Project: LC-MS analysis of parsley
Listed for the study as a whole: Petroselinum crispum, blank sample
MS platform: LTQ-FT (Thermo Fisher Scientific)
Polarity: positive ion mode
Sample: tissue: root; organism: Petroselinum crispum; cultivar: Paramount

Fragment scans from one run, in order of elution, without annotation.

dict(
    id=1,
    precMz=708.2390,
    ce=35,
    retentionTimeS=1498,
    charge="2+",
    msms=[(365.2060, 18), (367.1171, 42), (462.1158, 19), (499.1946, 5), (500.3083, 33), (537.9521, 100), (672.4276, 13), (676.4016, 27), (735.2125, 19)]
)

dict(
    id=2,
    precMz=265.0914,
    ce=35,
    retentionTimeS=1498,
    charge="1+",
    msms=[(117.0445, 2), (132.9628, 5), (139.0073, 4), (145.1219, 7), (148.9970, 6), (156.8768, 2), (174.9728, 3), (199.1492, 2), (210.9662, 5), (217.0989, 3), (229.0663, 100), (246.9512, 56)]
)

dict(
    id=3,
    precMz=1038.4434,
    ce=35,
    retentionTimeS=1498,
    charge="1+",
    msms=[(606.4093, 20), (640.2154, 34), (899.8147, 100), (987.6997, 100)]
)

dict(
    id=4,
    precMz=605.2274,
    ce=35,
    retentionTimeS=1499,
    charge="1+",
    msms=[(229.1026, 28), (247.0450, 13), (252.1469, 11), (264.7914, 100), (271.0457, 11), (295.2567, 19), (295.9048, 10), (343.2661, 10), (389.3621, 9), (397.0860, 20), (435.3509, 26), (443.0767, 15), (457.3595, 32), (471.3511, 22), (473.2956, 12), (491.2686, 22), (529.1194, 16), (539.7994, 12), (569.3225, 10), (586.3297, 38), (587.0135, 20), (592.1658, 11)]
)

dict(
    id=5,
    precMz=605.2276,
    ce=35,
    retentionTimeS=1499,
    msms=[(228.9717, 4), (247.0827, 10), (248.0132, 8), (265.0907, 100), (266.0220, 6), (295.3631, 16), (296.0878, 8), (340.9180, 31), (353.9826, 13), (373.1590, 8), (377.9354, 18), (388.2475, 7), (396.2698, 26), (397.1971, 23), (399.4186, 8), (412.5067, 22), (473.4036, 21), (476.3206, 5), (500.5151, 26), (516.7412, 9), (543.0110, 5), (587.2543, 19)]
)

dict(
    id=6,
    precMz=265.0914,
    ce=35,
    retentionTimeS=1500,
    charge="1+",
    msms=[(97.0245, 2), (114.9343, 2), (117.1294, 3), (132.9362, 4), (139.0090, 3), (145.0683, 8), (149.0871, 4), (156.9318, 2), (163.0501, 3), (174.9025, 5), (199.1191, 2), (228.9294, 100), (247.0853, 45)]
)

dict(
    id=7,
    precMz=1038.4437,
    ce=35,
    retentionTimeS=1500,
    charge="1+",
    msms=[(755.8774, 30), (876.3438, 100), (906.2946, 81), (907.5283, 88)]
)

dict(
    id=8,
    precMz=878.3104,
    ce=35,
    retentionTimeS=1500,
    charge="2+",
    msms=[(411.1268, 100), (508.1966, 53)]
)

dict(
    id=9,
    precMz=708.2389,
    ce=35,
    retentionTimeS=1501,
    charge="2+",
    msms=[(259.0620, 48), (499.4175, 100)]
)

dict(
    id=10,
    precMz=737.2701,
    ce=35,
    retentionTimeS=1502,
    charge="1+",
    msms=[(265.1100, 89), (528.9875, 100), (693.5079, 71)]
)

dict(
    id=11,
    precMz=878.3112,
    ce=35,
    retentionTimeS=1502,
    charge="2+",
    msms=[(715.2940, 20), (764.3337, 22), (771.2577, 12), (788.3453, 9), (863.0977, 100)]
)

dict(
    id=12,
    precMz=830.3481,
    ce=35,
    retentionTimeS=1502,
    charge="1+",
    msms=[(398.1295, 58), (592.1630, 14), (617.1059, 64), (640.3904, 52), (668.3326, 35), (697.2043, 77), (739.3729, 100), (811.5517, 75)]
)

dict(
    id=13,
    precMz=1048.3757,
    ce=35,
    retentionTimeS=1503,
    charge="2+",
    msms=[(783.8554, 100)]
)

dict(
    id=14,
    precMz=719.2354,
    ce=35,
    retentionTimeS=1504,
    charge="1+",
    msms=[(244.4775, 30), (378.9841, 100), (524.2827, 38), (701.2891, 31)]
)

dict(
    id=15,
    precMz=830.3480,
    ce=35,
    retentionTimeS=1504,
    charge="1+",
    msms=[(286.2895, 100), (623.4178, 21), (701.5948, 26), (785.3957, 19)]
)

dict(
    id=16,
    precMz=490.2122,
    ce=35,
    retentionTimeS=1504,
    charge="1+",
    msms=[(150.0925, 4), (195.0254, 2), (208.8535, 3), (229.0813, 13), (246.9702, 7), (264.9814, 100), (294.2393, 5), (294.9324, 30), (426.0206, 6), (426.8534, 32), (454.3371, 4), (469.0313, 4), (471.6674, 8), (472.7041, 55)]
)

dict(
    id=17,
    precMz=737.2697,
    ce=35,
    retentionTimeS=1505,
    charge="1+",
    msms=[(240.7421, 48), (397.1259, 46), (571.5472, 30), (590.1567, 29), (704.6931, 100), (718.7544, 24)]
)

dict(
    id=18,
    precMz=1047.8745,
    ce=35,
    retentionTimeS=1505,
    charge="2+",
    msms=[(705.7009, 100)]
)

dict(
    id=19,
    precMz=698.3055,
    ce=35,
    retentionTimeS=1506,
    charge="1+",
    msms=[(434.1318, 39), (476.3856, 100), (548.4183, 24), (566.3664, 46), (608.4445, 88)]
)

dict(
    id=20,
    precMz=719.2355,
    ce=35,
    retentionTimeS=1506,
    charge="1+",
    msms=[(318.8512, 99), (515.2599, 51), (626.3597, 100), (700.9727, 40), (701.5927, 78)]
)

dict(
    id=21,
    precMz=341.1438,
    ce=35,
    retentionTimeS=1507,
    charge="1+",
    msms=[(135.9477, 21), (178.1686, 50), (186.0437, 25), (225.0681, 16), (226.1681, 54), (243.2599, 24), (244.1571, 12), (251.0739, 40), (270.1127, 32), (288.9291, 14), (293.1578, 20), (295.2097, 42), (297.2845, 67), (299.9275, 100), (305.1938, 47), (310.8689, 34), (316.3935, 29), (319.2932, 52), (323.2364, 98), (323.9159, 35), (325.3251, 54), (331.8147, 67)]
)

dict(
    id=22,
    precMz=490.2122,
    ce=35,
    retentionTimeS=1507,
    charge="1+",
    msms=[(229.0838, 19), (247.1013, 6), (258.9507, 17), (265.0484, 100), (294.9024, 23), (308.1544, 9), (342.7633, 4), (358.1609, 7), (390.1803, 3), (426.7445, 17), (427.4580, 2), (445.9981, 4), (448.5451, 2), (454.5522, 3), (471.8515, 25), (472.4592, 38), (473.0894, 22)]
)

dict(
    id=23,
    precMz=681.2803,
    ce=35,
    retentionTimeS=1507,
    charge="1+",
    msms=[(193.1115, 13), (325.3669, 18), (334.2468, 28), (372.0793, 48), (444.6782, 42), (455.0557, 18), (456.2200, 52), (502.8903, 27), (559.4072, 21), (566.4701, 30), (567.6076, 32), (591.7672, 18), (665.9450, 100)]
)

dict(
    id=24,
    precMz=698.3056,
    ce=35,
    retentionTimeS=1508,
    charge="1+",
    msms=[(302.1963, 9), (358.2933, 17), (375.3392, 8), (397.9410, 5), (475.9276, 13), (566.5519, 19), (608.3752, 100), (623.2700, 22), (662.3660, 43)]
)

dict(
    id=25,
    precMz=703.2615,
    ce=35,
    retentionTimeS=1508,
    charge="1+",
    msms=[(274.8286, 5), (283.0134, 6), (289.1687, 4), (303.2696, 6), (319.1582, 14), (334.9969, 6), (365.1052, 100), (391.3085, 5), (395.1827, 5), (407.3466, 12), (421.2324, 6), (441.1992, 13), (476.3770, 5), (479.1346, 8), (483.0582, 7), (484.6871, 4), (488.0695, 7), (497.1938, 69), (509.3284, 7), (552.7884, 5), (615.2792, 5), (686.5733, 6)]
)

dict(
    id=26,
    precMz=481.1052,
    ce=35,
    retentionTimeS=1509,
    msms=[(335.1671, 2), (352.1179, 100), (463.3116, 7)]
)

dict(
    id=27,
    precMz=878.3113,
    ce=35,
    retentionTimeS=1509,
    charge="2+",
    msms=[(398.8686, 29), (505.1205, 54), (538.1676, 100), (592.2641, 25), (715.8312, 21), (861.6171, 40)]
)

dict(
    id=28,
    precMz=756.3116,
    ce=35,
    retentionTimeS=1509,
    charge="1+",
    msms=[(358.0922, 52), (522.2455, 25), (548.4465, 27), (552.0365, 100), (562.0163, 14), (580.3873, 9), (594.6396, 18), (627.1074, 29)]
)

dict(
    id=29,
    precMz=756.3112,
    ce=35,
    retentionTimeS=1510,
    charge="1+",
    msms=[(365.9799, 21), (370.0734, 16), (426.2054, 15), (580.6476, 22), (593.5262, 29), (624.5413, 67), (630.1441, 15), (726.6998, 100)]
)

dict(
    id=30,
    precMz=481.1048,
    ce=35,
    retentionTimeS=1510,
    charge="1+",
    msms=[(334.2000, 3), (352.1124, 100), (463.1808, 7)]
)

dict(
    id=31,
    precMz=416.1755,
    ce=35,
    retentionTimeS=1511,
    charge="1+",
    msms=[(152.0371, 6), (162.9398, 5), (222.9259, 3), (302.9571, 3), (320.2839, 9), (320.9304, 44), (335.0140, 2), (338.8615, 100), (352.4158, 3), (353.0994, 3), (398.3545, 8), (399.0330, 6)]
)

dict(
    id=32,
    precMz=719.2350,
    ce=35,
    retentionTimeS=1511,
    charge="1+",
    msms=[(344.3076, 16), (348.8427, 43), (366.2843, 10), (369.3688, 38), (379.2341, 19), (383.3083, 9), (421.4338, 8), (587.5360, 7), (658.7271, 52), (683.8321, 23), (684.4456, 19), (701.5554, 28), (702.6895, 100)]
)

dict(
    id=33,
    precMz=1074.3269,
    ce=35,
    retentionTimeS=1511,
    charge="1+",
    msms=[(678.1537, 100)]
)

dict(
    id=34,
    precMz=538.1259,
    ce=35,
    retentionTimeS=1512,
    msms=[(231.0833, 7), (306.0780, 12), (317.1139, 5), (334.0683, 100), (367.9893, 4), (395.1230, 3), (409.1093, 73), (520.1802, 11)]
)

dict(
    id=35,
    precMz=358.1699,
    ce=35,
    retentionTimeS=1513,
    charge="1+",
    msms=[(133.1478, 3), (163.1416, 3), (164.0892, 5), (173.0201, 4), (195.9891, 4), (208.9250, 9), (209.8339, 5), (227.1468, 4), (228.9807, 3), (258.7600, 41), (259.8939, 23), (277.2947, 3), (285.2836, 4), (293.0515, 9), (294.3442, 28), (294.9663, 100), (295.9679, 66), (299.2363, 4), (312.2170, 3), (336.2207, 5), (341.2966, 27), (341.9208, 30)]
)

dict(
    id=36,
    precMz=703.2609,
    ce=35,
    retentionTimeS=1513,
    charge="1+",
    msms=[(258.0822, 11), (312.0103, 7), (361.7595, 99), (363.1879, 20), (408.4353, 22), (459.1382, 15), (494.7727, 13), (503.6520, 100), (531.5755, 32), (532.7839, 33), (541.3840, 26), (555.3613, 55), (570.4561, 32), (603.0595, 14), (671.4887, 12), (684.2502, 20), (685.4909, 86)]
)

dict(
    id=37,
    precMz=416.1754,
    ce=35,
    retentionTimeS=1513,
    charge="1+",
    msms=[(152.0000, 4), (162.9631, 5), (222.8589, 3), (302.8536, 3), (320.1568, 9), (320.9905, 48), (338.8381, 100), (352.9577, 3), (356.1243, 3), (398.2971, 7), (398.9347, 6)]
)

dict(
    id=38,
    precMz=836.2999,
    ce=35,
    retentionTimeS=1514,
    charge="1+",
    msms=[(375.0973, 15), (596.4777, 100), (604.9650, 11), (665.7749, 12), (752.1080, 27), (817.9484, 9)]
)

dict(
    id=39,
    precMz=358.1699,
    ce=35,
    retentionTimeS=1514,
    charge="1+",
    msms=[(114.9055, 8), (150.0714, 3), (162.9410, 3), (178.8215, 4), (209.0236, 11), (226.0748, 3), (240.9856, 3), (257.9439, 4), (258.8804, 39), (294.3548, 21), (294.9741, 100), (340.0808, 16), (340.8218, 41)]
)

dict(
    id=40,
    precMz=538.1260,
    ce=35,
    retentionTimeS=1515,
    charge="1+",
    msms=[(231.1228, 6), (306.0874, 11), (317.2002, 6), (334.0448, 100), (409.1141, 72), (520.2285, 11)]
)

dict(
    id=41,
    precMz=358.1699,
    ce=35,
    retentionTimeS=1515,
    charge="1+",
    msms=[(114.9106, 4), (116.0762, 3), (151.0899, 3), (164.0250, 4), (178.9051, 4), (208.8575, 12), (210.0612, 8), (226.0261, 4), (226.9574, 3), (258.8866, 22), (259.9013, 27), (271.0779, 3), (276.7482, 3), (277.7841, 3), (293.3649, 6), (294.9323, 55), (295.9112, 100), (312.0982, 3), (313.1957, 6), (314.1322, 4), (341.1341, 37), (341.9061, 50)]
)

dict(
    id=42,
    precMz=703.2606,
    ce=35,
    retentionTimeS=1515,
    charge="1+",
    msms=[(238.0275, 17), (281.0886, 18), (293.1215, 28), (307.1701, 16), (352.2135, 20), (359.2459, 12), (360.2278, 16), (363.2379, 40), (366.9933, 20), (438.4702, 43), (441.3619, 15), (516.3125, 26), (521.9030, 15), (526.6506, 22), (530.4647, 14), (532.2319, 22), (553.3047, 44), (595.6182, 100), (630.6120, 23), (684.2789, 45), (685.3150, 38), (686.6490, 18)]
)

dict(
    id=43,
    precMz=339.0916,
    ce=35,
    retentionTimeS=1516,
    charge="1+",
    msms=[(144.8863, 5), (157.8538, 2), (158.9685, 7), (160.0474, 4), (162.9805, 13), (176.9785, 11), (183.0902, 3), (200.9610, 3), (210.0348, 3), (219.1495, 23), (267.3190, 4), (272.8339, 5), (293.0605, 3), (297.9529, 6), (302.2735, 9), (303.2807, 17), (304.2687, 24), (315.7120, 3), (320.1960, 58), (321.0828, 100), (322.2433, 4), (332.3210, 3)]
)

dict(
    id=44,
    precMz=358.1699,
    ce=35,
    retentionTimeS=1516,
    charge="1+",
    msms=[(114.9660, 7), (150.0256, 2), (163.0339, 2), (178.9105, 2), (208.9679, 11), (225.9872, 3), (257.9586, 3), (258.7285, 39), (294.2356, 16), (294.9717, 100), (339.3889, 2), (340.6795, 48)]
)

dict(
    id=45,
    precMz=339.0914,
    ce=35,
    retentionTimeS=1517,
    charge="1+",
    msms=[(144.9741, 4), (160.1471, 4), (162.8013, 21), (177.0345, 12), (183.1316, 5), (219.2159, 18), (285.1017, 2), (297.9850, 6), (302.2807, 7), (303.2162, 13), (304.2112, 22), (309.1422, 5), (321.1580, 100), (322.2245, 6), (327.0147, 3)]
)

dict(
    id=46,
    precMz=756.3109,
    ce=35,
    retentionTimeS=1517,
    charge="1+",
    msms=[(387.8118, 35), (391.3121, 100), (425.2663, 36), (470.1890, 22), (484.1584, 61), (514.5753, 22), (567.2548, 74), (577.6176, 64), (581.0364, 99), (611.4098, 30), (685.1667, 62)]
)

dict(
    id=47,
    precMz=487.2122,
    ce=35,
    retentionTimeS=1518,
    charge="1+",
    msms=[(147.1119, 51), (176.2169, 9), (215.1645, 9), (235.1493, 12), (236.0992, 12), (279.2339, 10), (347.2010, 9), (358.2498, 12), (360.1330, 16), (371.7409, 8), (386.2327, 9), (389.1982, 21), (396.1799, 13), (398.3010, 11), (413.3166, 10), (415.4665, 9), (422.3030, 15), (467.8895, 18), (469.3976, 100), (470.2381, 16), (478.0866, 9), (478.9328, 24)]
)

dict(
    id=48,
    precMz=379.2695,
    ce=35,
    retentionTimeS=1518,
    msms=[(112.0650, 5), (129.1573, 21), (234.2003, 7), (305.2126, 100), (308.2125, 14), (344.4048, 7), (361.3659, 45), (362.3412, 14)]
)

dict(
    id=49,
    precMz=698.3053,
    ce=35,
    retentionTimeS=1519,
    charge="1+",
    msms=[(256.9911, 14), (297.0284, 24), (305.2939, 13), (341.3821, 12), (347.9443, 11), (380.0092, 16), (434.2915, 48), (444.7418, 25), (448.2198, 15), (450.3096, 11), (475.4500, 20), (476.3700, 12), (528.2183, 43), (529.2120, 14), (548.4133, 44), (566.3969, 64), (567.4920, 100), (608.4329, 57), (609.3477, 42), (668.4000, 32), (671.5422, 27), (681.4595, 17)]
)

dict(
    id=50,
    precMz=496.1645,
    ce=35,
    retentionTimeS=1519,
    msms=[(144.8898, 7), (159.0796, 6), (163.0557, 20), (181.0641, 5), (207.1560, 8), (230.9662, 9), (249.0613, 20), (267.0608, 53), (281.0724, 5), (285.0643, 5), (302.8386, 42), (320.2427, 31), (320.9841, 100), (338.2834, 11), (339.0226, 52), (356.1785, 38), (364.9052, 6), (383.2134, 6), (407.1248, 4), (443.0181, 7), (478.3119, 16), (487.5914, 5)]
)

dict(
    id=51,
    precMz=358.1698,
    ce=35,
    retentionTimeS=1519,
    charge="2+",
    msms=[(115.0108, 6), (129.1488, 3), (177.1144, 22), (190.1367, 24), (191.2096, 2), (203.2646, 22), (208.8700, 2), (258.8162, 11), (271.2051, 2), (294.1686, 10), (294.9607, 16), (295.9760, 3), (297.0430, 5), (324.6845, 7), (341.9371, 7), (343.0041, 5), (379.3918, 100)]
)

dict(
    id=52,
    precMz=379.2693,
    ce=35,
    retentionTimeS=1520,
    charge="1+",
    msms=[(112.0347, 5), (129.0605, 20), (234.1689, 5), (305.2182, 100), (308.3297, 5), (344.3772, 2), (361.3618, 27)]
)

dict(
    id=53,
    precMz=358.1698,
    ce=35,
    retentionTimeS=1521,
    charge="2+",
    msms=[(114.9285, 6), (129.1584, 2), (177.1114, 26), (190.0764, 23), (203.1899, 20), (258.0715, 3), (258.8670, 10), (294.3560, 8), (295.0726, 13), (324.8168, 4), (342.2612, 3), (342.9684, 3), (379.3167, 100)]
)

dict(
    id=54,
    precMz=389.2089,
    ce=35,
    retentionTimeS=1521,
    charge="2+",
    msms=[(145.0079, 3), (162.9393, 6), (177.0801, 6), (190.0760, 5), (203.2543, 5), (320.1726, 3), (320.9091, 22), (338.9459, 15), (379.3027, 100)]
)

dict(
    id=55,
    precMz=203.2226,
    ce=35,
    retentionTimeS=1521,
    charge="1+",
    msms=[(112.0476, 10), (129.0645, 100), (132.0959, 2)]
)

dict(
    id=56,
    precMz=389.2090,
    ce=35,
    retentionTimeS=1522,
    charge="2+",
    msms=[(144.8784, 3), (162.8904, 5), (177.0789, 9), (190.0578, 5), (203.2389, 6), (320.3040, 4), (320.9066, 21), (338.9047, 15), (379.3158, 100)]
)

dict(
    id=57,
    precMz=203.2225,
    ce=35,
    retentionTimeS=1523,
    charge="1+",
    msms=[(112.1110, 9), (129.0663, 100)]
)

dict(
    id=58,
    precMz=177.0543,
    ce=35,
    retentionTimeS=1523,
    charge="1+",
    msms=[(144.9417, 100)]
)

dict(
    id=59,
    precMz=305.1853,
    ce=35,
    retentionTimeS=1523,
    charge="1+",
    msms=[(155.0641, 5), (177.0040, 3), (234.1172, 100)]
)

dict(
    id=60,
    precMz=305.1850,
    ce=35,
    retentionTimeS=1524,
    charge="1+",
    msms=[(155.1299, 4), (176.9954, 3), (234.0657, 100)]
)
